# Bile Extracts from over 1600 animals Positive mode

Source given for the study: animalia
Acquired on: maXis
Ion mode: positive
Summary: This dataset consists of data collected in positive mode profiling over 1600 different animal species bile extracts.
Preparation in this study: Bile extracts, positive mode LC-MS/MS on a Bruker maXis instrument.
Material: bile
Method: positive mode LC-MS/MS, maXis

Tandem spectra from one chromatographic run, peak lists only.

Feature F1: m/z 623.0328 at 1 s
269.936	4
287.951	4
289.944	6
331.953	11
351.960	8
393.969	21
395.966	4
413.975	15
415.973	12
455.988	19
457.981	6
475.992	21
477.989	33
478.996	5
540.006	100
541.008	11
558.015	33
623.033	92

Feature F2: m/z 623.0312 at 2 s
269.940	5
289.942	6
291.936	5
329.958	5
331.949	10
351.958	9
393.970	24
413.976	15
415.972	15
455.988	21
457.982	6
475.993	23
477.990	35
478.987	5
540.006	100
541.007	12
558.019	32
623.033	94

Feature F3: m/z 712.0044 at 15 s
122.923	16
149.991	16
158.966	17
174.936	24
190.911	13
200.952	11
216.922	16
226.947	48
232.901	62
234.892	24
242.923	100
248.865	12
258.899	55
280.090	12
304.887	13
368.867	14
378.897	17
644.009	19

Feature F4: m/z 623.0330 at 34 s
289.944	8
331.954	12
349.961	5
351.958	9
353.954	5
373.962	5
393.970	21
413.976	17
415.973	14
416.957	5
455.987	19
457.989	6
475.990	24
477.990	40
540.006	100
541.012	13
558.014	36
623.032	96

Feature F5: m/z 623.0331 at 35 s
289.943	9
291.937	5
331.953	11
333.947	5
351.962	8
353.959	6
393.972	25
413.979	14
415.968	16
455.986	20
457.983	8
475.993	27
477.989	42
478.989	5
540.006	100
541.010	12
558.018	35
623.030	93

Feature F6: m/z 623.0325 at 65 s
287.945	6
289.942	9
290.929	5
329.958	5
331.953	12
351.958	8
353.955	6
393.971	23
413.976	17
415.972	14
455.986	20
457.985	7
475.993	24
477.988	43
540.006	100
541.008	12
558.016	37
623.032	92

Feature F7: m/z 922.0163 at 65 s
462.968	1
565.899	2
566.967	1
622.003	2
768.894	1
789.999	3
922.018	100

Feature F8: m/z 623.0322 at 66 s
269.939	5
289.942	6
290.929	5
291.940	4
331.952	14
351.960	10
353.955	5
393.971	24
413.974	17
415.971	16
455.987	22
457.983	5
475.996	22
477.989	37
540.007	100
541.013	12
558.016	34
623.032	86

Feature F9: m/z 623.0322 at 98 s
269.934	6
287.947	8
289.941	7
331.952	14
351.957	10
353.956	5
393.969	25
413.974	15
415.969	16
455.986	19
457.985	8
475.992	24
477.989	35
478.990	5
540.005	100
541.007	14
558.021	34
623.031	95

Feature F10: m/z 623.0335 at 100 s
289.943	10
329.958	7
331.954	9
351.962	11
353.953	6
373.962	5
393.970	26
413.975	14
415.970	14
455.988	19
457.985	7
475.993	22
477.989	39
478.988	6
540.006	100
541.007	11
558.018	35
623.032	92

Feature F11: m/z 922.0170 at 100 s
644.041	2
672.378	1
789.996	2
790.981	2
808.559	1
922.019	100

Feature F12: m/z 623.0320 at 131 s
269.935	7
289.940	8
331.953	12
333.947	5
351.959	9
393.967	21
413.975	14
415.968	14
455.986	19
457.986	6
475.992	23
477.987	38
478.983	5
540.005	100
541.007	13
558.017	38
559.023	5
623.031	95

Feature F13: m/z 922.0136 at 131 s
565.956	2
677.991	2
790.009	3
922.012	100

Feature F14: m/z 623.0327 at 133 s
287.946	4
289.942	8
291.942	4
329.953	5
331.954	12
351.961	11
393.969	22
413.977	17
415.971	14
455.987	20
457.980	7
475.991	20
477.989	40
478.982	5
540.005	100
541.007	16
558.017	39
623.033	90

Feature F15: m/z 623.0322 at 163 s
204.972	5
289.944	7
290.927	5
331.953	11
333.950	5
351.961	10
353.949	6
393.972	24
413.975	17
415.970	13
455.987	22
457.985	6
475.992	20
477.989	41
540.006	100
541.004	12
558.017	34
623.032	91

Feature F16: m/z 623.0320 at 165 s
289.944	8
331.954	11
351.964	7
353.954	5
393.969	24
395.964	5
413.977	15
415.973	12
455.986	19
457.984	8
475.996	22
477.989	38
478.993	6
540.005	97
541.008	12
558.019	26
559.025	6
623.032	100

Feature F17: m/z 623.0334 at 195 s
289.946	10
331.954	14
333.949	5
351.960	10
353.955	6
393.970	26
395.969	6
413.976	16
415.975	20
455.988	24
457.979	8
475.992	29
477.990	38
478.974	6
540.006	100
541.011	14
558.018	38
623.032	98

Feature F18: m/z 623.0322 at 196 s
287.948	7
289.940	9
331.954	14
333.948	6
349.965	6
351.962	11
353.953	7
393.970	22
413.976	13
415.973	15
455.985	22
457.975	8
475.990	26
477.991	44
540.006	100
541.010	10
558.018	31
623.032	93

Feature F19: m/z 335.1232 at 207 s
109.030	10
160.074	21
162.055	41
163.059	12
164.067	14
172.111	11
188.074	27
189.070	12
202.083	35
212.070	14
229.095	100
230.082	21
243.114	19
244.100	13
248.980	14
271.110	55
272.112	10
291.132	14

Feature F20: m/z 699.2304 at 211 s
145.045	5
185.038	4
266.141	4
312.103	3
347.064	4
347.101	14
349.095	3
365.080	4
365.114	9
457.221	7
458.217	8
619.104	4
619.273	100
620.141	5
620.278	33
621.289	9
622.249	3
699.234	49

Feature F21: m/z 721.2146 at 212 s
115.102	5
149.108	5
159.094	6
165.008	8
223.011	5
225.037	6
243.035	14
247.040	7
255.168	10
256.080	5
273.180	6
349.065	15
365.096	6
461.190	6
479.206	8
557.165	6
619.271	9
721.213	100

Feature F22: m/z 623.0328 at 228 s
287.945	6
289.941	5
331.952	12
351.960	9
353.952	6
393.970	23
413.979	15
415.972	12
455.988	18
457.986	6
475.996	20
477.988	38
478.990	6
540.007	100
541.008	12
558.016	34
559.021	5
623.032	96

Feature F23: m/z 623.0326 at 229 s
287.944	5
289.943	10
291.938	6
329.963	6
331.953	12
351.960	11
353.955	7
393.969	25
413.977	16
415.971	19
455.987	21
457.985	8
475.990	24
477.989	44
540.006	100
541.009	16
558.018	33
623.034	96

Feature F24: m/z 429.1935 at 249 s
105.068	33
133.099	26
135.115	36
145.099	40
147.118	69
157.102	34
159.116	56
169.100	27
173.135	32
185.127	42
225.161	27
227.142	29
227.178	100
253.198	38
277.195	33
295.202	95
296.212	33
313.213	80

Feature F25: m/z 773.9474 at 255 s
319.239	3
337.251	17
338.255	4
462.266	100
463.269	29
464.267	9
480.276	45
481.280	13
482.280	4
498.286	27
499.290	9
500.289	3
516.297	10
517.303	3

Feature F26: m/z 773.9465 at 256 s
126.022	2
319.240	3
337.251	16
338.252	4
462.266	100
463.270	32
464.267	8
480.275	45
481.280	13
482.276	4
498.286	27
499.290	8
500.289	3
516.297	9
517.299	3

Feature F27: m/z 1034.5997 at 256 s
319.240	2
337.251	13
338.255	4
462.266	100
463.269	32
464.267	10
480.276	50
481.279	16
482.277	5
498.287	30
499.290	10
500.289	3
516.297	11
517.301	4
1031.595	5
1032.601	3

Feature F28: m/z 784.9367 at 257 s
319.234	5
337.251	23
395.253	5
413.262	9
462.265	92
463.268	30
464.267	9
480.278	39
481.282	13
498.287	25
499.290	5
502.261	10
516.299	9
520.265	26
521.275	7
538.282	100
539.283	35
540.282	12

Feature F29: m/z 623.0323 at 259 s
289.943	7
290.926	5
329.960	5
331.951	14
351.960	9
353.953	5
393.969	23
395.966	5
413.976	16
415.973	15
455.987	20
457.981	6
475.993	23
477.989	43
540.006	100
541.012	13
558.016	35
623.031	100

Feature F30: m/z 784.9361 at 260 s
337.255	20
395.262	8
413.258	10
462.267	90
463.273	32
464.268	11
465.270	7
480.277	44
481.277	13
482.287	11
484.250	10
498.283	25
520.264	36
538.149	8
538.278	100
539.275	23
540.292	9
554.243	7

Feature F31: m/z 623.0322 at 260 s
287.949	7
289.943	7
329.954	5
331.953	13
351.961	11
353.956	5
393.969	18
395.965	6
413.976	14
415.971	14
455.987	20
457.979	7
475.994	26
477.989	38
540.007	100
541.008	13
558.017	29
623.031	88

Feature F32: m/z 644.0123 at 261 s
126.058	4
159.116	4
305.056	5
306.149	4
311.232	7
336.869	5
462.265	8
540.205	4
554.132	4
554.246	100
555.187	5
555.234	13
556.226	8
560.265	6
572.252	13
573.273	4
601.988	6
644.017	20

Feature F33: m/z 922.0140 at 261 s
126.023	3
302.155	3
337.249	5
338.228	3
462.211	3
462.271	22
463.252	5
480.275	8
498.290	5
500.113	3
554.221	3
560.238	5
560.269	5
561.277	5
565.919	3
789.907	3
789.995	3
922.016	100

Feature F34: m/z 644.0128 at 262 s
142.941	8
147.121	6
173.136	7
179.079	6
213.969	7
283.226	9
287.126	6
337.258	11
393.287	7
462.253	8
518.247	6
554.246	100
555.237	23
556.248	8
572.262	20
573.254	9
631.242	8
644.022	6

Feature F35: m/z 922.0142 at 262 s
153.065	3
299.095	3
301.128	3
337.225	3
338.268	2
433.943	2
462.255	20
463.261	4
467.247	2
480.270	5
498.280	4
560.248	3
790.009	5
922.018	100

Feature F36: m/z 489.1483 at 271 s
149.023	20
183.026	3
185.013	4
223.064	3
229.008	22
230.014	4
267.059	100
268.062	19
285.066	2
486.294	4

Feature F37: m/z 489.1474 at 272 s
209.128	7
227.120	5
227.147	5
267.020	7
267.061	35
268.064	10
337.255	9
338.247	6
412.275	8
413.266	100
414.272	20
431.276	6
432.275	6
470.286	87
471.289	26
472.214	5
472.279	5
474.256	6

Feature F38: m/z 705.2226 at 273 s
149.025	6
238.184	8
279.052	9
297.065	28
315.071	9
320.069	8
337.242	6
338.268	6
412.228	14
412.286	17
413.278	17
427.076	8
430.271	6
430.305	8
488.157	6
488.297	100
489.302	8
504.265	41

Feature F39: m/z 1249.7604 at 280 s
464.283	100
465.210	4
465.283	32
466.285	11
482.293	81
483.297	25
484.293	9
500.304	48
501.308	14
502.307	5
522.291	4
981.588	5
982.605	3
983.614	3
999.606	57
1000.608	36
1001.608	17
1002.615	7

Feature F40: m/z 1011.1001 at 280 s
462.267	3
464.280	100
465.285	30
466.284	8
482.292	35
483.296	12
484.293	4
486.266	2
500.300	15
501.308	4
504.277	7
505.270	3
522.285	79
523.287	23
524.286	7
981.593	3
999.608	4
1000.609	4

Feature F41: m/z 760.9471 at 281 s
148.000	5
208.060	3
339.272	5
464.282	100
465.287	31
466.279	9
467.285	4
482.237	3
482.292	12
483.287	4
486.261	22
487.268	8
500.298	3
504.274	28
505.275	9
522.284	62
523.289	21
524.288	7

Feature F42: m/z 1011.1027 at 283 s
464.182	4
464.278	100
465.286	31
466.291	10
480.276	6
482.287	40
483.301	13
498.281	6
500.302	17
504.281	7
505.277	5
522.283	69
523.283	29
524.284	11
525.290	5
544.269	7
999.608	7
1001.617	5

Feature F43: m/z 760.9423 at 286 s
148.000	3
339.259	7
397.267	8
398.276	3
464.281	100
465.282	32
466.280	8
482.287	20
483.296	5
486.262	9
500.307	13
501.305	4
504.275	22
505.274	9
506.281	4
522.283	87
523.287	25
524.286	5

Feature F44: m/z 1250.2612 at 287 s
464.281	52
465.288	15
466.293	7
482.196	4
482.293	36
483.296	9
484.297	5
500.303	100
501.307	33
502.274	4
502.312	8
522.272	5
999.358	3
999.607	35
1000.607	19
1001.613	10
1002.607	3
1003.622	2

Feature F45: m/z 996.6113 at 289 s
339.266	4
464.280	100
465.284	24
466.285	5
482.291	16
483.294	4
500.301	12
501.306	2

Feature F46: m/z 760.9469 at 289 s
184.081	5
339.268	9
397.266	7
462.268	6
464.282	100
465.281	27
466.285	7
482.291	13
486.274	9
500.283	8
500.311	11
501.323	5
504.267	17
505.275	8
522.284	60
523.267	12
523.298	19
524.274	8

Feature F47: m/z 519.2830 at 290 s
126.022	9
147.116	7
148.003	100
199.020	14
208.062	6
215.180	5
229.156	6
321.259	5
339.262	10
361.250	10
397.268	25
464.284	26
465.287	8
486.259	60
487.272	6
502.235	10
504.270	19
519.284	6

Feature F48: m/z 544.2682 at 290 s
148.010	1
193.119	1
242.012	2
309.208	2
339.262	2
377.098	2
386.113	1
505.242	2
520.230	2
524.236	1
526.256	5
527.227	1
527.261	1
538.249	4
542.170	2
542.231	4
544.266	100

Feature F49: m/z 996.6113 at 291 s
339.267	3
464.138	2
464.282	100
465.285	21
466.283	4
482.291	15
483.290	3
500.297	12
501.269	2
522.288	4
544.266	3

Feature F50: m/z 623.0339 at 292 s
287.944	4
289.940	5
331.955	8
351.960	9
353.953	5
393.970	23
411.979	4
413.974	15
415.967	9
455.985	23
457.987	8
475.994	21
477.988	35
478.977	4
540.007	100
541.011	10
558.016	34
623.032	98

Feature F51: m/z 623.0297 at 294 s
125.993	5
269.937	6
287.947	5
289.941	7
331.955	11
351.957	9
373.969	5
393.969	28
413.980	14
415.978	15
455.987	17
457.981	6
475.994	18
477.988	38
540.004	88
541.006	13
558.017	30
623.033	100

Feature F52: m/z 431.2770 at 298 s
95.088	5
109.107	5
147.115	5
148.123	4
159.065	4
161.106	6
171.119	6
212.083	4
213.146	4
227.181	4
231.133	4
252.174	4
253.193	5
255.208	5
337.245	5
357.263	5
429.305	4
431.271	100

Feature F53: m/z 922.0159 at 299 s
141.100	4
194.889	4
255.203	4
317.045	3
431.286	4
486.274	4
544.253	4
678.008	5
871.171	4
922.018	100

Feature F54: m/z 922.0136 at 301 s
199.009	5
325.191	3
377.182	3
472.304	18
473.305	7
474.294	4
511.306	4
519.309	5
520.300	3
533.702	3
544.267	3
790.977	4
922.017	100

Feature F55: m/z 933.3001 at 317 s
251.087	2
264.244	3
294.236	6
294.279	52
295.285	10
312.192	3
312.286	100
313.293	29
314.267	2
315.134	2
317.139	5
622.032	3

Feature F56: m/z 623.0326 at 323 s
287.949	5
289.942	9
291.939	5
331.956	12
351.961	9
353.954	5
373.962	6
393.970	24
413.972	15
415.970	16
455.987	21
457.984	10
475.993	27
477.989	41
540.006	100
541.011	11
558.016	41
623.031	97

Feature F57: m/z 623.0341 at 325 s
287.950	5
289.947	8
331.950	11
351.956	7
353.948	6
393.965	20
395.965	5
413.976	16
415.971	14
455.987	24
457.973	5
475.995	22
477.991	34
478.972	5
540.008	100
541.007	14
558.015	39
623.034	93

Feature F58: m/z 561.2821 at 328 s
141.018	3
142.940	58
144.924	2
146.985	3
155.931	2
160.920	3
175.152	3
213.156	2
255.211	3
365.321	2
441.341	6
442.339	3
464.269	2
483.353	2
559.195	2
559.272	8
561.287	100

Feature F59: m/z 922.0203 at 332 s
150.139	4
922.020	100

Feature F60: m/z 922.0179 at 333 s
142.944	5
277.070	4
303.156	4
492.940	4
494.317	4
677.966	4
922.015	100

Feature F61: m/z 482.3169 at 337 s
104.108	10
105.067	8
109.099	17
111.118	6
145.100	8
147.116	10
177.158	8
184.040	11
184.075	100
185.066	11
195.024	6
199.147	6
201.159	7
215.174	12
253.201	7
299.260	8
339.263	6
383.328	6

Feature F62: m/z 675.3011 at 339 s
190.087	16
205.098	4
255.110	7
271.110	6
271.143	4
286.133	4
299.139	100
300.138	18
301.116	10
315.135	5
317.102	6
327.130	5
427.163	4
429.164	4
442.218	4
469.203	7
470.202	3
675.292	9

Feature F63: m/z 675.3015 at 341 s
149.082	5
190.087	9
205.096	12
238.113	7
273.086	5
281.129	6
283.099	6
285.133	7
299.139	100
300.115	9
300.141	12
301.114	15
317.117	10
327.125	8
363.136	5
427.125	6
469.182	7
675.296	16

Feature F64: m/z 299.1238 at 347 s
95.084	8
104.085	6
155.001	5
163.020	6
167.059	6
184.067	13
243.059	8
283.055	6
283.121	6
299.122	100

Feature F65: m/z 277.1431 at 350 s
117.068	5
128.063	12
129.065	13
141.069	7
145.068	6
149.017	5
155.059	8
181.028	5
185.015	7
185.060	25
191.084	5
203.038	15
203.071	100
204.073	14
205.082	8
207.107	5
216.974	6
233.120	5

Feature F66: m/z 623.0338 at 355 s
287.947	5
289.945	7
291.934	5
331.953	10
351.962	6
353.955	5
393.968	21
413.974	10
415.972	18
455.981	19
457.969	6
475.988	21
477.991	36
478.977	8
540.005	100
541.011	11
558.017	29
623.031	88

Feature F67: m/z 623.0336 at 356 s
269.938	6
289.942	8
299.104	7
331.953	14
351.960	10
393.968	21
413.978	15
415.972	14
455.983	18
457.973	9
475.997	27
477.987	38
478.985	6
539.922	9
540.002	100
541.010	18
558.013	34
623.032	95

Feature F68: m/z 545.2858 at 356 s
104.105	18
125.001	6
142.938	72
144.930	3
146.982	62
160.933	5
164.985	4
184.073	100
185.082	7
327.072	3
339.284	42
340.293	8
485.266	23
486.245	4
486.272	5
487.280	3
528.334	5
545.285	5

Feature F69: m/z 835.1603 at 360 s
346.050	4
355.054	9
364.061	30
365.064	3
373.066	17
509.086	100
509.587	59
510.089	20
510.591	5
511.082	3
512.095	3
518.092	43
518.593	25
519.096	8
519.598	2
527.098	2
529.600	5
530.103	3

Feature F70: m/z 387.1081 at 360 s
152.061	4
153.069	10
215.022	3
228.093	3
229.098	4
233.036	17
248.980	3
251.046	8
327.076	100
328.080	17
343.026	4
349.056	3

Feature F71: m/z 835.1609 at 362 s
104.109	15
346.053	9
355.055	11
364.062	56
365.068	9
373.070	29
485.269	13
509.090	100
509.585	74
510.097	23
510.586	8
518.093	48
518.592	24
519.095	17
529.599	14
530.105	6
544.339	36
545.339	8

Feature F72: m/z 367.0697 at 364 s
149.022	6
153.069	15
194.952	5
228.095	6
229.101	6
230.971	7
233.039	32
234.037	9
245.046	7
248.974	27
251.036	16
263.045	5
266.994	16
325.021	19
326.989	6
327.078	100
328.074	15
343.020	15

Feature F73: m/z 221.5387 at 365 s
102.928	60
125.021	28
149.028	76
156.931	50
194.957	100
212.948	43
212.970	62

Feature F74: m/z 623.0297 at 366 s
289.939	7
299.124	52
300.131	8
327.077	8
331.951	15
349.061	9
393.967	18
413.974	10
415.973	13
455.983	18
457.977	9
475.992	24
477.988	36
478.993	7
540.006	84
541.000	9
558.016	37
623.032	100
